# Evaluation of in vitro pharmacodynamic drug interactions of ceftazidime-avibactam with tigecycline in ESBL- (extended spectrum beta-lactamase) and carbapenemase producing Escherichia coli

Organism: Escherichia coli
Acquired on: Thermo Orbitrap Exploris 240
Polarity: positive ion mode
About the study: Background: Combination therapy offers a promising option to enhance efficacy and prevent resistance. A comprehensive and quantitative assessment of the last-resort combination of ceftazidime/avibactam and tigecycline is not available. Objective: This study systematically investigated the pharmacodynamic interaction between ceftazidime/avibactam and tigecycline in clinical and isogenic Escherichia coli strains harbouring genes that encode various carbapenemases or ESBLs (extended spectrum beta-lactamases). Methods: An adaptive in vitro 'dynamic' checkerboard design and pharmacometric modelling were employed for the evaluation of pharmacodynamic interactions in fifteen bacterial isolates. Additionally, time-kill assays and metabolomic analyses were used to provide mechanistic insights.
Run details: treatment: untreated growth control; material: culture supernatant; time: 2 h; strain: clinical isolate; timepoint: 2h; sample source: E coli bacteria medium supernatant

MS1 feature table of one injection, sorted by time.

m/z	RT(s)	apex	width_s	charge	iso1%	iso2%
565.2374	447	8.7e5	4	-	-	-
438.1748	447	7.6e5	4	-	-	-
425.1792	447	5.8e5	6	-	-	-
211.1077	447	5.7e5	5	-	-	-
201.1232	448	6.5e6	6	1	12	-
452.1901	448	5.0e6	7	1	17	7
285.1013	448	1.1e6	5	-	-	-
291.0740	448	9.4e5	6	-	-	-
275.1387	448	8.9e5	5	-	-	-
293.1625	448	8.7e5	5	-	-	-
155.1177	448	6.5e5	7	-	-	-
507.2108	448	6.1e5	4	1	34	-
513.1717	449	5.5e6	3	-	-	-
622.1642	449	3.6e6	3	-	-	-
366.0823	449	2.2e6	4	-	-	-
74.0599	449	1.9e6	6	-	-	-
584.2085	449	1.2e6	4	-	-	-
515.1692	449	8.6e5	3	-	-	-
346.1969	450	2.3e6	6	1	20	-
323.0571	450	2.2e6	6	1	15	-
521.1169	450	2.1e6	4	-	-	-
265.0348	450	1.5e6	5	-	-	-
171.0745	450	7.7e5	12	-	-	-
383.1000	450	6.4e5	6	-	-	-
384.1529	450	5.9e5	5	-	-	-
136.0755	451	5.8e6	12	1	9	-
119.0489	451	1.1e6	11	-	-	-
714.1902	451	7.6e5	4	-	-	-
514.0747	451	7.6e5	5	-	-	-
188.1011	452	3.1e6	12	-	-	-
123.0439	452	2.0e6	12	1	8	-
147.0439	452	1.8e6	12	-	-	-
490.1459	452	1.4e6	6	1	22	14
62.0599	452	1.1e6	8	-	-	-
210.0638	452	1.1e6	5	-	-	-
420.1527	453	7.0e6	6	1	22	7
382.1371	453	4.2e6	5	1	18	-
259.0921	453	3.2e6	5	1	11	-
440.1658	453	2.3e6	4	1	18	-
555.1327	453	1.9e6	4	1	24	-
458.1085	453	1.8e6	6	1	17	15
333.0844	453	1.8e6	5	-	-	-
517.1769	453	1.4e6	4	-	-	-
593.0885	453	8.9e5	5	-	-	-
297.0479	453	8.5e5	5	-	-	-
284.1003	453	6.9e5	5	-	-	-
477.0221	453	6.3e5	7	-	-	-
335.0038	454	4.9e6	6	1	11	14
372.9596	454	1.6e6	6	1	14	18
87.0439	454	1.4e6	4	-	-	-
150.0581	455	6.3e6	5	-	-	-
329.0297	455	5.7e5	7	-	-	-
104.0704	455	4.9e6	7	1	4	-
570.3236	455	1.9e6	6	1	30	-
239.1540	455	1.8e6	5	-	-	-
122.9243	455	9.7e5	7	-	-	-
435.2709	456	6.8e6	6	1	23	2
407.2649	456	5.9e6	8	1	25	3
281.1007	456	4.8e6	6	1	10	8
292.1167	456	2.9e6	4	-	-	-
400.2010	456	1.5e6	4	1	26	-
445.2206	456	1.4e6	6	1	22	-
164.0915	456	1.4e6	4	-	-	-
473.2267	456	1.0e6	5	1	21	-
146.0810	456	7.2e5	6	-	-	-
379.0066	456	6.4e5	6	-	-	-
254.1609	457	9.3e5	4	-	-	-
304.1167	457	8.4e5	4	-	-	-
265.0349	458	2.1e6	5	1	10	11
612.3341	459	9.0e5	23	1	33	-
338.1707	459	8.4e5	6	-	-	-
313.1633	459	8.0e5	6	-	-	-
404.1691	460	1.6e6	5	1	21	-
411.2365	460	1.4e6	6	1	21	-
433.2190	460	1.2e6	6	-	-	-
225.1708	460	1.1e6	4	-	-	-
650.2898	460	8.8e5	6	-	-	-
397.2208	460	7.4e5	3	-	-	-
461.2601	460	6.7e5	6	-	-	-
376.1266	460	6.3e5	5	-	-	-
257.0897	460	6.3e5	5	-	-	-
323.1112	460	5.9e5	4	-	-	-
275.2074	461	5.7e6	23	1	16	-
289.0615	461	4.0e6	4	-	-	-
509.2114	461	2.9e6	4	1	19	-
454.3019	461	2.3e6	19	1	25	-
328.1265	461	1.9e6	7	-	-	-
592.2482	461	8.7e5	4	-	-	-
521.2474	461	7.4e5	3	-	-	-
371.2285	461	6.3e5	6	-	-	-
366.2132	462	7.4e6	11	1	18	-
150.0581	462	7.3e6	6	-	-	-
420.1527	462	2.7e6	6	1	20	-
571.2648	462	2.0e6	6	1	25	-
427.2547	462	1.5e6	6	1	25	-
500.3548	462	1.3e6	7	1	31	-
471.2556	462	1.3e6	6	1	17	-
226.1183	462	7.4e5	5	-	-	-
190.0531	462	6.3e5	5	-	-	-
273.0876	462	6.0e5	5	-	-	-
589.3657	462	5.8e5	9	-	-	-
447.2444	464	1.5e6	6	1	27	-
225.0980	465	6.2e6	7	1	9	-
290.1707	465	5.8e6	6	1	14	-
143.0813	465	1.4e6	8	-	-	-
373.2078	465	7.1e5	6	1	20	-
150.0581	466	7.4e6	4	-	-	-
173.1282	466	3.3e6	7	1	13	-
201.1232	466	2.9e6	6	1	10	-
215.1268	466	1.0e6	5	-	-	-
199.1075	466	1.6e6	8	1	12	-
300.2026	466	1.3e6	6	1	12	-
277.0849	466	1.1e6	6	-	-	-
173.0919	466	1.1e6	6	-	-	-
74.0599	466	8.9e5	12	-	-	-
116.0681	466	8.1e5	24	-	-	-
555.3856	467	1.3e6	13	1	28	-
740.3922	467	5.7e5	11	-	-	-
272.1966	468	3.1e6	6	1	15	-
554.2922	468	1.7e6	11	1	27	-
259.1530	468	9.7e5	4	-	-	-
246.1446	469	2.5e6	6	1	11	-
129.1021	469	8.8e5	6	-	-	-
157.0970	469	8.7e5	6	-	-	-
452.1901	469	8.4e5	7	-	-	-
570.3237	470	4.6e6	8	1	31	16
359.2649	470	3.5e6	14	1	19	-
341.1816	470	3.3e6	5	1	16	-
303.2023	470	1.3e6	15	1	16	-
424.2075	470	9.8e5	5	1	24	-
436.2164	470	5.9e5	6	1	21	-
230.1497	471	4.3e6	5	1	10	-
721.3864	471	9.4e5	14	1	32	-
271.1530	471	6.6e5	5	-	-	-
222.0759	472	1.6e6	6	-	-	-
302.1707	472	1.2e6	6	1	21	-
123.0843	472	5.9e5	67	-	-	-
483.2920	473	6.9e6	9	1	23	4
719.4172	474	1.3e6	6	1	41	-
227.6547	474	1.1e6	21	-	-	-
778.4078	474	8.3e5	14	-	-	-
398.1684	474	8.2e5	7	1	24	-
412.1823	474	6.7e5	6	1	22	-
221.0918	474	6.0e5	5	-	-	-
546.3126	475	1.3e6	4	1	26	-
305.1340	475	1.2e6	9	-	-	-
213.1596	475	1.1e6	6	-	-	-
148.0966	475	7.2e5	5	-	-	-
260.1602	475	6.6e5	6	-	-	-
245.1493	475	6.4e5	10	-	-	-
405.2129	476	4.3e6	13	1	22	-
143.1177	476	8.1e5	6	-	-	-
90.0548	477	1.5e6	22	-	-	-
364.1976	477	8.0e5	12	1	28	-
674.3495	477	7.2e5	10	1	41	-
879.4552	478	1.6e6	8	1	47	14
598.3300	478	1.2e6	9	1	32	-
320.1812	478	1.0e6	9	1	13	-
378.1693	478	8.0e5	6	-	-	-
358.2159	478	5.7e5	19	-	-	-
277.1179	479	3.5e6	6	1	14	-
535.2504	479	1.8e6	7	1	27	-
206.1021	479	7.0e5	6	-	-	-
261.1442	479	6.9e6	5	1	11	-
290.1707	479	3.7e6	6	1	13	-
346.1969	479	8.3e5	6	-	-	-
447.2444	479	7.0e5	5	-	-	-
175.1075	480	3.1e6	8	1	8	-
129.1020	480	8.0e5	6	-	-	-
344.1448	480	7.7e5	9	-	-	-
70.0637	480	6.8e5	12	-	-	-
217.0817	481	5.2e6	4	-	-	-
192.0864	481	3.2e6	6	-	-	-
267.1007	481	2.3e6	13	-	-	-
258.1560	481	1.4e6	5	-	-	-
188.1047	481	1.3e6	12	-	-	-
214.1297	481	1.3e6	6	-	-	-
259.0922	481	8.0e5	4	1	16	-
165.0544	482	1.2e6	17	-	-	-
227.1388	482	1.1e6	13	-	-	-
340.0469	482	7.7e5	11	-	-	-
328.2227	482	7.2e5	13	1	17	-
195.1126	482	6.5e5	4	-	-	-
342.2383	482	6.1e5	11	-	-	-
344.2540	482	6.1e5	14	-	-	-
342.2020	482	6.1e5	5	-	-	-
245.1282	482	5.9e5	4	-	-	-
338.0498	483	9.8e5	11	-	-	-
711.0686	483	8.6e5	11	-	-	-
71.0683	483	6.6e5	11	-	-	-
336.0528	483	5.7e5	11	-	-	-
187.1105	484	2.0e6	5	-	-	-
201.1232	484	1.8e6	10	-	-	-
74.0599	484	1.5e6	9	-	-	-
713.0656	484	9.9e5	11	-	-	-
285.0466	484	9.1e5	11	-	-	-
715.0626	484	8.2e5	11	-	-	-
187.1141	484	7.7e5	6	-	-	-
177.0433	484	5.8e5	11	-	-	-
122.0811	486	3.0e6	6	-	-	-
182.0480	486	7.3e5	6	-	-	-
118.0861	487	7.1e6	9	-	-	-
305.1339	487	6.0e6	5	1	12	-
277.0849	487	4.0e6	7	1	11	5
424.2075	487	8.9e5	6	1	19	-
463.1852	487	7.6e5	6	1	26	-
292.1288	487	7.5e5	9	1	17	-
263.1387	488	3.4e6	12	1	16	-
185.0919	488	1.3e6	6	-	-	-
211.1439	488	1.1e6	13	1	12	-
239.1388	488	1.0e6	12	1	15	-
279.1699	488	6.3e5	11	-	-	-
257.1493	489	4.0e6	12	-	-	-
359.2649	489	1.3e6	6	-	-	-
229.1181	489	1.0e6	8	1	14	13
265.1544	489	9.7e5	35	1	17	-
249.1265	489	6.0e5	12	-	-	-
385.2190	489	5.8e5	7	1	23	-
130.0497	490	3.7e6	9	1	5	-
205.0639	490	1.4e6	6	-	-	-
267.1084	490	1.1e6	5	-	-	-
258.1082	490	9.2e5	5	1	24	-
148.0603	490	8.4e5	11	-	-	-
447.2445	490	7.3e5	6	1	26	-
102.0548	490	7.1e5	6	-	-	-
305.1128	490	7.1e5	6	-	-	-
281.1492	490	6.6e5	11	1	17	-
192.0864	491	6.4e6	7	-	-	-
72.0806	491	5.8e6	5	-	-	-
230.1497	491	3.5e6	7	1	11	-
174.0871	491	3.4e6	6	-	-	-
253.1180	491	3.2e6	5	1	15	-
357.2128	491	2.8e6	10	-	-	-
401.2867	491	1.8e6	6	1	23	-
169.0970	491	1.4e6	6	-	-	-
225.1232	491	1.2e6	13	1	15	-
241.1544	491	1.1e6	14	-	-	-
291.1335	491	1.0e6	10	1	19	-
320.1812	491	1.0e6	7	1	18	-
410.2030	491	9.9e5	4	-	-	-
336.1585	491	9.8e5	6	-	-	-
531.2765	491	9.4e5	6	1	22	-
197.1283	491	8.8e5	13	-	-	-
322.1392	491	7.1e5	5	-	-	-
127.0500	491	6.7e5	8	-	-	-
435.2710	491	5.9e5	6	-	-	-
146.0810	491	5.8e5	7	-	-	-
291.0971	491	9.0e5	4	-	-	-
171.0763	491	7.5e5	7	-	-	-
387.2710	491	7.1e5	5	-	-	-
162.9976	493	4.4e6	4	-	-	-
184.9795	493	3.2e6	4	-	-	-
299.9595	493	1.4e6	3	-	-	-
242.0009	493	1.3e6	4	-	-	-
188.0292	493	7.5e5	5	-	-	-
310.9253	493	6.3e5	3	-	-	-
309.9883	494	3.1e6	5	-	-	-
490.8685	494	2.9e6	7	1	7	-
252.9669	494	2.2e6	4	-	-	-
616.8143	494	1.6e6	8	-	-	-
284.9098	494	1.1e6	10	-	-	-
818.7791	494	1.0e6	7	-	-	-
752.7887	494	9.4e5	7	1	15	19
210.0500	494	6.8e5	9	-	-	-
513.9502	494	6.4e5	5	-	-	-
820.7763	494	6.2e5	7	-	-	-
320.9542	494	6.2e5	5	-	-	-
556.8590	495	6.8e6	7	1	10	32
624.8461	495	5.6e6	7	1	10	32
692.8333	495	3.9e6	6	1	13	33
64.0156	495	1.8e6	14	-	-	-
896.7952	495	6.9e5	6	-	-	-
634.8749	496	7.1e6	6	1	11	4
702.8621	496	4.5e6	6	1	12	5
760.8205	496	2.7e6	6	1	14	33
176.0656	496	1.9e6	9	-	-	-
828.8078	496	1.7e6	6	1	22	36
838.8365	496	1.7e6	6	1	11	-
352.8972	497	7.5e6	9	1	4	30
294.9385	497	3.9e6	8	1	6	-
770.8492	497	2.9e6	6	1	17	-
750.7917	497	1.4e6	7	-	-	-
162.0499	497	1.3e6	9	-	-	-
296.0090	497	1.2e6	7	-	-	-
312.0403	497	6.2e5	7	-	-	-
410.8559	500	5.1e6	11	1	5	74
478.8431	500	3.7e6	10	1	5	64
606.7857	500	1.3e6	6	-	-	-
672.7759	500	1.2e6	6	-	-	-
297.1894	500	1.2e6	4	-	-	-
395.0774	500	1.1e6	7	1	11	-
674.7727	500	1.0e6	9	-	-	-
319.1713	500	8.1e5	4	-	-	-
742.7601	500	7.6e5	8	-	-	-
414.8499	500	6.9e5	7	-	-	-
808.7504	500	5.8e5	8	-	-	-
463.0648	500	5.8e5	5	-	-	-
70.0650	501	3.4e6	5	-	-	-
402.8241	501	2.9e6	6	-	-	-
342.8684	501	2.3e6	8	-	-	-
470.8113	501	1.9e6	5	-	-	-
327.0900	501	1.7e6	6	1	11	-
468.8143	501	1.6e6	6	-	-	-
344.8655	501	1.6e6	7	-	-	-
536.8016	501	1.6e6	6	-	-	-
538.7985	501	1.5e6	6	-	-	-
528.7698	501	1.4e6	6	-	-	-
423.2686	501	1.3e6	5	-	-	-
604.7888	501	1.2e6	5	-	-	-
596.7569	501	1.0e6	6	-	-	-
445.2505	501	9.4e5	6	1	22	-
404.8211	501	8.7e5	6	-	-	-
457.2530	501	8.3e5	5	1	29	-
594.7600	501	8.1e5	5	-	-	-
479.2347	501	7.2e5	6	1	18	-
664.7441	501	6.5e5	5	-	-	-
662.7474	501	6.2e5	5	-	-	-
274.8810	501	6.1e5	7	-	-	-
206.8937	502	3.1e6	7	-	-	-
400.8270	502	2.8e6	6	-	-	-
208.8907	502	2.0e6	7	-	-	-
392.7953	502	2.0e6	6	-	-	-
390.7983	502	1.6e6	6	-	-	-
460.7826	502	1.4e6	6	-	-	-
332.8396	502	1.2e6	6	-	-	-
518.7410	502	1.2e6	6	-	-	-
458.7856	502	1.1e6	6	-	-	-
526.7729	502	1.1e6	6	-	-	-
334.8366	502	1.1e6	6	-	-	-
394.7923	502	9.3e5	6	-	-	-
452.7508	502	7.4e5	6	-	-	-
462.7796	502	7.4e5	6	-	-	-
516.7439	502	7.3e5	5	-	-	-
448.7568	502	7.2e5	6	-	-	-
586.7281	502	7.2e5	6	-	-	-
654.7155	502	7.1e5	6	-	-	-
530.7668	502	7.0e5	6	-	-	-
520.7381	502	6.3e5	6	-	-	-
305.1081	502	3.6e6	10	1	14	-
166.0860	502	3.5e6	9	-	-	-
385.0487	502	1.4e6	7	1	12	28
324.8078	502	1.3e6	7	-	-	-
450.7538	502	1.2e6	6	-	-	-
440.7250	502	1.1e6	7	-	-	-
322.8108	502	9.7e5	7	-	-	-
382.7664	502	9.5e5	7	-	-	-
254.8234	502	8.2e5	7	-	-	-
508.7123	502	7.8e5	6	-	-	-
442.7221	502	7.5e5	6	-	-	-
326.8049	502	6.7e5	7	-	-	-
488.6547	502	6.5e5	6	-	-	-
500.6806	502	6.3e5	6	-	-	-
252.1316	502	6.2e5	6	-	-	-
576.6993	502	6.1e5	6	-	-	-
384.7636	502	6.0e5	7	-	-	-
380.7695	502	5.9e5	7	-	-	-
510.7091	502	5.9e5	5	-	-	-
438.7279	502	5.8e5	6	-	-	-
122.0810	503	7.4e6	12	-	-	-
314.7790	503	1.5e6	7	-	-	-
432.6932	503	1.2e6	7	-	-	-
430.6962	503	1.2e6	7	-	-	-
256.8205	503	1.0e6	7	-	-	-
196.8649	503	9.9e5	7	-	-	-
316.7760	503	9.7e5	7	-	-	-
198.8619	503	9.4e5	7	-	-	-
363.0667	503	9.3e5	7	-	-	-
312.7820	503	7.5e5	7	-	-	-
490.6518	503	7.0e5	7	-	-	-
434.6904	503	6.1e5	7	-	-	-
118.0861	505	6.3e6	7	-	-	-
86.0963	505	4.9e6	11	-	-	-
72.0806	505	3.8e6	8	-	-	-
230.1497	505	3.6e6	12	1	11	-
70.0650	506	4.7e6	6	-	-	-
242.1497	506	9.3e5	12	1	15	-
164.9203	508	1.9e6	14	-	-	-
263.0976	509	2.0e6	7	1	8	-
313.1244	509	1.4e6	6	1	13	-
175.1075	509	1.4e6	4	-	-	-
142.9384	509	1.0e6	19	-	-	-
435.2710	509	9.9e5	9	1	26	-
320.1189	510	1.0e6	9	1	13	-
261.0456	510	1.0e6	5	-	-	-
401.1768	510	8.6e5	7	1	18	65
226.1548	510	6.9e5	113	-	-	-
344.1813	511	1.1e6	7	1	17	-
219.0714	511	1.0e6	6	-	-	-
129.1021	511	6.4e5	10	-	-	-
298.1370	512	3.1e6	7	1	15	-
379.1949	512	2.6e6	6	1	14	-
201.1232	512	1.1e6	9	1	10	-
291.0924	512	6.6e5	11	-	-	-
194.1021	512	6.4e5	8	-	-	-
86.0963	513	7.0e6	7	1	8	-
276.1550	513	3.8e6	7	1	12	-
173.1282	513	1.1e6	7	1	11	-
351.1660	513	8.6e5	7	1	18	-
72.0806	514	4.9e6	8	-	-	-
283.1261	515	3.8e6	11	1	11	-
